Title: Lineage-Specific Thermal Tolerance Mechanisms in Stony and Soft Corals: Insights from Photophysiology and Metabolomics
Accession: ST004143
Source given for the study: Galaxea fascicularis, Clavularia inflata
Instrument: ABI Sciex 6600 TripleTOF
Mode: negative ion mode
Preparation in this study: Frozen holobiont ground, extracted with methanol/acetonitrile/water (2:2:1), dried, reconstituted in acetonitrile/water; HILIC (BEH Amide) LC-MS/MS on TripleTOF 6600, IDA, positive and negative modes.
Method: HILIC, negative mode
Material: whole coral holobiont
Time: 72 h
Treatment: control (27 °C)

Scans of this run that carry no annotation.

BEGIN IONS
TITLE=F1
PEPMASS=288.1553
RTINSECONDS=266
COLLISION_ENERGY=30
130.0869 100
226.0468 9
END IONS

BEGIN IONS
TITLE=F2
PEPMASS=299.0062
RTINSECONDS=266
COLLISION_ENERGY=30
59.0151 66
156.9777 13
173.0117 100
216.9978 30
217.0144 30
END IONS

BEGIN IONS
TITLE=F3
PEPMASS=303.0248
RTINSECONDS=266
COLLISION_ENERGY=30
59.0121 26
59.0169 48
80.0492 20
142.0477 40
161.0164 100
177.0060 15
186.1175 46
END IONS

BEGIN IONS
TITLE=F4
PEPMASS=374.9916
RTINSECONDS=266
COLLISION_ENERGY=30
59.0145 10
173.0135 16
217.0030 100
END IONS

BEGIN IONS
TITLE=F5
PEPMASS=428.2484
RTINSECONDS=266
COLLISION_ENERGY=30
116.0677 23
127.0496 11
186.1253 23
214.1565 16
313.2171 11
384.2457 29
384.2839 8
411.2274 4
428.2481 100
END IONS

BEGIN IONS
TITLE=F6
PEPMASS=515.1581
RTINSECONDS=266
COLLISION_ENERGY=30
89.0195 8
111.0030 7
111.0097 5
129.0182 27
279.0712 18
323.0917 17
408.2094 9
455.1393 25
471.2543 100
497.2678 7
END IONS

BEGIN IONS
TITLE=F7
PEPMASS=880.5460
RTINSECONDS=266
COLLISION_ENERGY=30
178.0682 66
178.0821 24
295.1446 100
END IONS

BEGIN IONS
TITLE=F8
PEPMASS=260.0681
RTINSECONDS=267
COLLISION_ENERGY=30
59.0129 60
72.0105 88
147.0411 63
164.0579 100
166.0989 34
END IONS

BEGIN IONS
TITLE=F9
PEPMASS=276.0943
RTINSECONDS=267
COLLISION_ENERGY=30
57.9759 26
59.0148 59
115.0250 28
158.9594 18
159.0125 100
END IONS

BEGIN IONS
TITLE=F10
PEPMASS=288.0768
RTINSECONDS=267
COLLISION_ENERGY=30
59.0151 7
130.0876 100
169.9799 5
END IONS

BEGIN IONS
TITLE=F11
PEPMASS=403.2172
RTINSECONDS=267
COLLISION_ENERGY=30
59.0151 44
286.1853 58
300.9933 100
311.2002 41
343.2108 96
END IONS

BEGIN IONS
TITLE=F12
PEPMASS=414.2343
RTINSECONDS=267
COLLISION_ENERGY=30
124.0431 15
228.1718 61
272.0975 100
299.2198 47
END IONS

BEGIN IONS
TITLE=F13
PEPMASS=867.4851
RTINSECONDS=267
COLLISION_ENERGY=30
867.4737 86
867.5151 100
END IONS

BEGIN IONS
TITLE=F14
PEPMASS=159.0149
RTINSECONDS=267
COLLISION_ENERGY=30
59.0158 100
99.9296 8
END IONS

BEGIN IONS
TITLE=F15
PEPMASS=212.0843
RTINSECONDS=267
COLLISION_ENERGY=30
76.9723 80
94.9843 64
130.0859 100
END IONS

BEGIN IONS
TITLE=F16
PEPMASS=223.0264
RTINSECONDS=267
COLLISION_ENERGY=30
59.0140 100
END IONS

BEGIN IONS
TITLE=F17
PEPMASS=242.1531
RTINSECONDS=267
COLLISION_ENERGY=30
59.0167 78
61.9890 60
171.1170 100
END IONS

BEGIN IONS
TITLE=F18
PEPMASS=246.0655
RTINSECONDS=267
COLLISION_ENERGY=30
98.9742 100
130.0917 86
END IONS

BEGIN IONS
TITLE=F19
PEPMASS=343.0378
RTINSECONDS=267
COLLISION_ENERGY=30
59.0141 45
145.0637 5
157.0343 21
201.0257 100
END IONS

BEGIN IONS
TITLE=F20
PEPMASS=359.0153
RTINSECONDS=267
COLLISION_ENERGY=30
59.0145 36
156.9804 6
173.0143 18
201.0264 24
217.0034 100
END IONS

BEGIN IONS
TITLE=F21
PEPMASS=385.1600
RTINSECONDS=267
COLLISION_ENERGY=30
59.0140 13
161.0201 7
164.0716 100
201.0311 24
241.1131 43
END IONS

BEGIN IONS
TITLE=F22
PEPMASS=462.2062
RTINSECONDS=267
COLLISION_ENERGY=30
415.1605 100
462.2003 35
END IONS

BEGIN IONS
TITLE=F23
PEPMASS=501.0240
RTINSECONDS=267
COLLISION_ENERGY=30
201.0272 30
217.0028 100
359.0135 44
471.2494 21
471.2665 25
END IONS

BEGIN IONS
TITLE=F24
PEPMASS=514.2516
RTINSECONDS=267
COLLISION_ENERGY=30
227.1364 7
440.2092 7
440.2227 30
452.2190 17
470.2317 100
514.2507 50
END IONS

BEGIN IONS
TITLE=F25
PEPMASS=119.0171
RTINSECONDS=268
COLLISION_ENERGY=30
59.0151 100
END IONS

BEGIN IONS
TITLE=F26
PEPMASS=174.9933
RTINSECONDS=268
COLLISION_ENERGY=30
59.0144 100
114.9710 4
END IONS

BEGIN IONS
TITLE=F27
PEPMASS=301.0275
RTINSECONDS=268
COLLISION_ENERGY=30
59.0161 27
115.0253 10
159.0126 100
174.9976 18
201.0269 20
241.0029 10
END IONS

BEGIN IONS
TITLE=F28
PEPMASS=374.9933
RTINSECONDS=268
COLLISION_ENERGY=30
59.0142 14
156.9810 4
173.0145 21
217.0033 100
END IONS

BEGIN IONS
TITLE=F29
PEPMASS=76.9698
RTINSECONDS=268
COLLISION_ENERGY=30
59.9697 100
76.9720 96
END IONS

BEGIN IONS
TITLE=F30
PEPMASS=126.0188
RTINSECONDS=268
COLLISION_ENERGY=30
41.9975 100
END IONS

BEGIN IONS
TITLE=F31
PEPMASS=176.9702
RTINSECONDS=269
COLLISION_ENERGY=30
59.0141 100
60.0178 29
87.0112 7
114.9662 15
END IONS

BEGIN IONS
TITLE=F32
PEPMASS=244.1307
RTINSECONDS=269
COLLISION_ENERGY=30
130.0868 100
END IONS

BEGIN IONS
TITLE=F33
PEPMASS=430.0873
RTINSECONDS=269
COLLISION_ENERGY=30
130.0880 53
201.0181 29
272.0969 38
272.1151 34
288.0686 52
288.0838 100
END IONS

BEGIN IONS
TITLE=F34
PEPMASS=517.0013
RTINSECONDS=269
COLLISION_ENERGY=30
201.0350 7
217.0031 75
358.9906 6
374.9958 100
END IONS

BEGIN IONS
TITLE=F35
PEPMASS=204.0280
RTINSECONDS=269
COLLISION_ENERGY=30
59.0170 100
60.0221 31
61.9900 55
82.0675 27
END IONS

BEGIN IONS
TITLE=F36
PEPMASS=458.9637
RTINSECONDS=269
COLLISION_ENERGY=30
115.0482 11
159.0127 56
217.0036 100
219.0109 23
283.0154 26
301.0266 91
317.0120 74
332.9859 29
END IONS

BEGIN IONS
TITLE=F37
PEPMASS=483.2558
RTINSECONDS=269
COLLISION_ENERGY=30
152.0779 17
325.1810 38
356.9917 53
421.2121 100
439.2209 73
439.2532 44
END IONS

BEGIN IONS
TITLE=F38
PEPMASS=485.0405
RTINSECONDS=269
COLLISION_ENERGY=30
201.0223 100
343.0411 70
END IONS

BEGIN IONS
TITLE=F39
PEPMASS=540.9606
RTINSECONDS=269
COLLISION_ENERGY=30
414.9527 100
414.9955 100
END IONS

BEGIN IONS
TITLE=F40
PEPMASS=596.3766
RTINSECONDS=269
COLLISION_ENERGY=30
371.2731 66
411.2683 76
596.3854 100
END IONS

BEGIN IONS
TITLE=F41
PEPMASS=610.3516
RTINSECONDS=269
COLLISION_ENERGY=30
427.2790 10
610.3510 100
END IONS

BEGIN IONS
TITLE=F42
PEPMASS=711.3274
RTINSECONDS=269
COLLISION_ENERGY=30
711.2959 13
711.3263 100
711.3506 87
END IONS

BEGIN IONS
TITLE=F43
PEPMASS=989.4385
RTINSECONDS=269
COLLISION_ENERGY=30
989.3790 14
989.4410 100
989.4813 32
END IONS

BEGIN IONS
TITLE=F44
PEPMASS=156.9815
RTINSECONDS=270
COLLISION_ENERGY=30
59.0166 100
END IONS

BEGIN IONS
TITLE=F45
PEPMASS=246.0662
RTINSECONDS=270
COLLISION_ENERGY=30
66.0009 8
80.0562 9
98.9755 100
130.0877 34
END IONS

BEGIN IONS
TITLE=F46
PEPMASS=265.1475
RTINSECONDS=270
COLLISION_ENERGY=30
96.9614 100
END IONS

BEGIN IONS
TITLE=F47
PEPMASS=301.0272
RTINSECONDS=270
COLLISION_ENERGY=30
59.0153 29
115.0249 8
159.0155 100
174.9946 10
201.0333 22
241.0054 5
END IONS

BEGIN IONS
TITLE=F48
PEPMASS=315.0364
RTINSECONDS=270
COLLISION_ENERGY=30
80.9657 81
248.9727 22
255.0879 22
255.2355 100
END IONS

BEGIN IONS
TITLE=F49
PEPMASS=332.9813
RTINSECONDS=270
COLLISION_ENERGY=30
59.0154 80
131.0177 54
132.9822 18
156.9818 13
173.0104 55
174.9839 21
174.9938 90
216.9962 85
217.0068 100
272.9545 26
272.9654 52
296.9086 18
296.9618 18
314.9682 93
END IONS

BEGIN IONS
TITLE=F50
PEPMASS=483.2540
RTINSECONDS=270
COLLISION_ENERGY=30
356.9957 58
383.0240 100
439.2273 32
END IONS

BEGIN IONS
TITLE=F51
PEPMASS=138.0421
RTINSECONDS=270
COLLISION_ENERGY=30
42.0089 100
45.9948 75
END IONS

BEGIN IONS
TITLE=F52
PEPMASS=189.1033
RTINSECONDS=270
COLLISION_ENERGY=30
59.0166 100
END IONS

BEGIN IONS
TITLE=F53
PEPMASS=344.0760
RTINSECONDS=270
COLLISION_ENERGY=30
59.0145 71
134.0498 74
201.0260 100
202.0185 44
202.0311 50
END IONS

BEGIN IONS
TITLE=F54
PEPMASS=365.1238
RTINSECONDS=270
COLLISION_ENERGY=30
58.0065 16
59.0166 64
189.0994 100
195.0857 29
232.0853 63
END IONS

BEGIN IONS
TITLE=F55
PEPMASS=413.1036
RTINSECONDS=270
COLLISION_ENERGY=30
61.9882 60
129.0668 29
383.1966 100
END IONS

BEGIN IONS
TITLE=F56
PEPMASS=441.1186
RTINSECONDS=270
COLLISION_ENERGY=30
217.0031 100
314.9043 13
314.9255 6
323.0854 45
323.1040 13
348.0713 20
363.0915 27
END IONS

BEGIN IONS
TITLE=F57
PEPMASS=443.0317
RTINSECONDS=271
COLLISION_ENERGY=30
159.0185 24
217.0039 28
219.0034 28
301.0215 100
END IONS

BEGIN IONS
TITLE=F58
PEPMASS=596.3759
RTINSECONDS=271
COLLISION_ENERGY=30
411.2819 100
END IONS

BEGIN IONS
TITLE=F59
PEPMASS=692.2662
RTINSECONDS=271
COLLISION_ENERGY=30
602.2402 100
END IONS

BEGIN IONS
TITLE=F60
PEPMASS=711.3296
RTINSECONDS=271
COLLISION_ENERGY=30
596.2613 16
711.3353 100
END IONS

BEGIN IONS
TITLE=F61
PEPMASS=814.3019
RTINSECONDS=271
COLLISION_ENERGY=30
538.2798 100
END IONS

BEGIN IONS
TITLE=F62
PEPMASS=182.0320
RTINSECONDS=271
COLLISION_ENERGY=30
41.0162 4
42.0004 100
69.0103 31
96.0251 12
111.0318 7
112.0151 10
139.0304 11
END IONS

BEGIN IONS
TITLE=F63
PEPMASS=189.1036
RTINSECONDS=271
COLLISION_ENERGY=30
59.0125 100
END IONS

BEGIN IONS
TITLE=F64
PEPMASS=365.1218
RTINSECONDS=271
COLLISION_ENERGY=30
59.0150 30
147.0895 80
149.1123 81
159.0928 67
189.1033 100
265.1210 86
END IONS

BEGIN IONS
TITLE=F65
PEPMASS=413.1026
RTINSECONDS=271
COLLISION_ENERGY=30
61.9881 100
129.0668 64
END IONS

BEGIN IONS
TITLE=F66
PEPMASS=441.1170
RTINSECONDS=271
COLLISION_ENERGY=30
156.9785 10
217.0038 100
217.0163 29
262.0635 17
287.0714 18
304.0720 18
308.0614 37
322.0893 9
323.0975 23
352.0609 29
359.0172 57
363.0728 35
END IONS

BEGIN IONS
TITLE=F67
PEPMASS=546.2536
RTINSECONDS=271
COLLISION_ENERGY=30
61.9896 17
414.9750 100
END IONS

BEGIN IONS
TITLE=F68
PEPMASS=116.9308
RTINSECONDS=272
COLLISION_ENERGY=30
99.9267 100
END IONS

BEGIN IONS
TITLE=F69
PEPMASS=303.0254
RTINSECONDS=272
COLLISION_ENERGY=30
59.0133 32
159.0170 100
161.0131 90
177.0004 11
END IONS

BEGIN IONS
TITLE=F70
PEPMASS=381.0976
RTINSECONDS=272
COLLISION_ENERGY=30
59.0152 73
189.1015 100
217.0092 64
260.9597 23
347.0512 81
END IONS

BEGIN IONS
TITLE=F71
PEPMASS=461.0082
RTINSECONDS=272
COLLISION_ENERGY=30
216.9991 100
303.0270 89
END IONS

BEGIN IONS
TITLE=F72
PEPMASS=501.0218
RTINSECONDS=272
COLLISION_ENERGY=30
201.0268 85
217.0004 41
217.0087 100
359.0194 53
END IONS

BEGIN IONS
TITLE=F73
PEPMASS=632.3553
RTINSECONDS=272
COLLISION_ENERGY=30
411.2801 64
596.3593 77
596.3837 100
END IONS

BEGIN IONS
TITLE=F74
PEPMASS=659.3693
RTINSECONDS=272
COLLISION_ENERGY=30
61.9873 100
61.9933 21
END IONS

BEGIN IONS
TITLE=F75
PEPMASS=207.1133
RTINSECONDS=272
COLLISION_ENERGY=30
59.0141 100
61.9903 51
END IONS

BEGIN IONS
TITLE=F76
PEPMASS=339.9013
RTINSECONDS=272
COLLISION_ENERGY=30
41.9989 18
139.0256 100
248.9755 56
248.9881 67
END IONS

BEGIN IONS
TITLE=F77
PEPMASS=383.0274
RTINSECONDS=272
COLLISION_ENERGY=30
59.0155 19
113.0214 18
159.0135 100
196.0520 21
217.0030 15
225.0105 10
233.0142 38
241.0084 15
256.9845 37
262.0648 16
301.0220 63
306.0508 69
END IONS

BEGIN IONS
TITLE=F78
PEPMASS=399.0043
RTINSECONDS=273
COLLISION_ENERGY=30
59.0146 34
89.0210 19
113.0224 16
119.0356 18
130.0836 16
159.0159 57
201.0311 12
217.0027 67
272.9648 28
278.9505 14
298.9947 100
316.9635 15
317.0073 38
381.2215 28
END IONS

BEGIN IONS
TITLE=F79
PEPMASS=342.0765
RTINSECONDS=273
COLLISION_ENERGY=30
127.0319 100
END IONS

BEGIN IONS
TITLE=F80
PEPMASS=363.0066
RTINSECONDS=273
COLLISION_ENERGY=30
59.0147 34
72.9932 14
220.9940 100
END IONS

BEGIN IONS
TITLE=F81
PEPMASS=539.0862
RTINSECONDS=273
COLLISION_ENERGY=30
352.0635 100
403.0443 54
END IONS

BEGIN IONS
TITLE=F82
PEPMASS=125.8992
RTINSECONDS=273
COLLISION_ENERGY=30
41.9994 100
61.9903 61
63.9945 41
END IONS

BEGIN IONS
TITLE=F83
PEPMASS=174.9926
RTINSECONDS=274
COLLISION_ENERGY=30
59.0138 100
114.9718 4
END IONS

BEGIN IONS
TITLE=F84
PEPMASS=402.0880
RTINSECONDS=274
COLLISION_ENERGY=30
61.7988 7
61.9906 100
END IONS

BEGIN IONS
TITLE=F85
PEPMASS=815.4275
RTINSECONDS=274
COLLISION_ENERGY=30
557.4068 2
559.1904 51
577.1932 17
653.3787 5
815.4324 100
END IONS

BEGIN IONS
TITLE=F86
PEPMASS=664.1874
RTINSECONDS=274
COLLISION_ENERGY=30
61.9892 100
534.8784 27
604.2139 29
620.2413 88
END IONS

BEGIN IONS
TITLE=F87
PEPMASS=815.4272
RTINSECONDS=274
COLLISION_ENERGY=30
397.1331 4
559.1888 46
577.1979 11
653.3680 2
815.4330 100
END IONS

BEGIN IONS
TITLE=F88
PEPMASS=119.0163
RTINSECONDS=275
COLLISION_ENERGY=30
59.0151 100
END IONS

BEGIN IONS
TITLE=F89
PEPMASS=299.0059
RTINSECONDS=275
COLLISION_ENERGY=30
59.0147 88
61.9867 11
156.9851 54
173.0140 100
198.9940 27
217.0019 21
217.0136 49
223.0205 21
223.0394 7
END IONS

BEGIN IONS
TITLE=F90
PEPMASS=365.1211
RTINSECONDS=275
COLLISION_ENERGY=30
59.0156 100
201.0202 92
END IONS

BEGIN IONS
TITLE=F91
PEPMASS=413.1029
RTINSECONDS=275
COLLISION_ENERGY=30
61.9888 100
END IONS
